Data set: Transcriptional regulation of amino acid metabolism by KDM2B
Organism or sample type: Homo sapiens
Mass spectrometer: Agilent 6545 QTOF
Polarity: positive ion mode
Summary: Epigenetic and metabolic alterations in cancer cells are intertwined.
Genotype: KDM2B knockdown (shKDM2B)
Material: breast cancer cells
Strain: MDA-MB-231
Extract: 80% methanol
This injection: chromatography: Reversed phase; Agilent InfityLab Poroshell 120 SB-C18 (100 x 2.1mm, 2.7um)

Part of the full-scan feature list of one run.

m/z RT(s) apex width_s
104.1072 174 4.0e5 67
184.9852 174 1.6e5 100
261.1439 175 8.0e5 4
191.1386 175 6.9e5 5
306.0804 175 2.0e5 4
152.0563 176 1.2e6 5
135.1015 176 5.6e5 4
552.1786 176 3.5e5 4
289.1498 176 1.9e5 5
324.0676 176 1.9e5 4
559.1510 177 6.6e5 4
400.0305 177 2.9e5 5
237.0864 177 2.9e5 6
369.0120 177 2.2e5 5
358.1524 177 1.6e5 6
414.0096 177 1.5e5 5
445.1824 178 3.1e5 4
307.0430 178 2.0e5 6
160.0753 178 8.3e5 4
177.1019 178 5.1e5 4
313.0944 178 2.4e5 7
666.1305 178 1.7e5 6
340.1415 179 2.0e5 6
249.0535 180 3.1e5 5
221.0916 181 1.0e6 5
203.1386 181 9.2e5 4
95.0859 181 1.6e5 71
276.1436 181 7.0e5 17
337.0802 183 2.0e5 6
330.0587 184 2.2e5 4
209.1259 184 1.8e5 4
194.1172 185 4.9e5 19
162.0579 186 7.2e5 9
362.1014 188 6.0e5 5
239.1056 188 2.1e5 5
216.0294 189 1.5e5 5
262.1644 190 4.2e5 7
189.1231 190 3.6e5 5
191.9714 190 2.6e5 179
247.1281 191 1.9e5 4
152.0704 193 2.9e5 17
269.1125 193 2.3e5 4
164.0914 193 1.7e5 10
188.1278 193 1.8e5 7
101.0599 195 2.9e5 210
209.9816 196 2.6e5 132
328.1493 196 2.4e5 23
469.1057 197 2.0e5 4
373.2073 197 1.8e5 5
104.9635 198 7.0e5 173
144.0655 198 6.1e5 6
270.1445 198 3.3e5 20
200.0911 199 3.1e5 5
263.1596 199 2.6e5 5
218.1018 199 2.5e5 5
253.1174 199 2.2e5 4
240.0931 199 1.5e5 4
499.1150 201 2.1e5 5
194.1172 201 5.9e5 31
204.1228 201 1.9e5 6
189.1232 203 9.7e5 5
151.0964 204 1.3e6 4
168.1227 204 7.7e5 4
196.1538 204 6.3e5 4
388.1758 204 2.8e5 5
85.0653 204 2.4e5 3
310.1389 206 1.1e6 4
215.0479 206 1.5e5 4
308.0732 207 3.8e5 5
362.1554 207 1.6e5 4
324.0676 208 3.5e5 4
161.9812 208 3.3e5 19
297.1075 209 6.7e5 4
253.1175 209 4.0e5 4
287.0753 209 4.0e5 4
573.1458 209 2.6e5 4
187.0077 210 3.9e5 218
314.0900 213 4.2e5 4
204.1228 214 2.8e5 6
217.1541 214 6.0e5 4
209.0917 215 1.5e6 4
311.1228 215 4.1e5 4
205.0152 215 3.6e5 4
236.0338 215 3.5e5 5
192.1201 215 2.1e5 5
189.0430 215 2.0e5 4
252.1606 215 2.0e5 5
144.0474 216 7.8e5 5
285.0824 216 2.0e5 4
294.1439 220 8.2e5 4
285.0893 220 2.0e5 3
372.2110 221 8.1e5 4
178.1072 221 3.1e5 4
215.0479 221 3.1e5 4
122.0964 222 1.1e6 77
401.2129 222 2.5e5 4
278.1160 222 1.8e5 4
362.1553 222 3.8e5 4
367.1498 222 2.3e5 4
464.3726 223 2.5e5 70
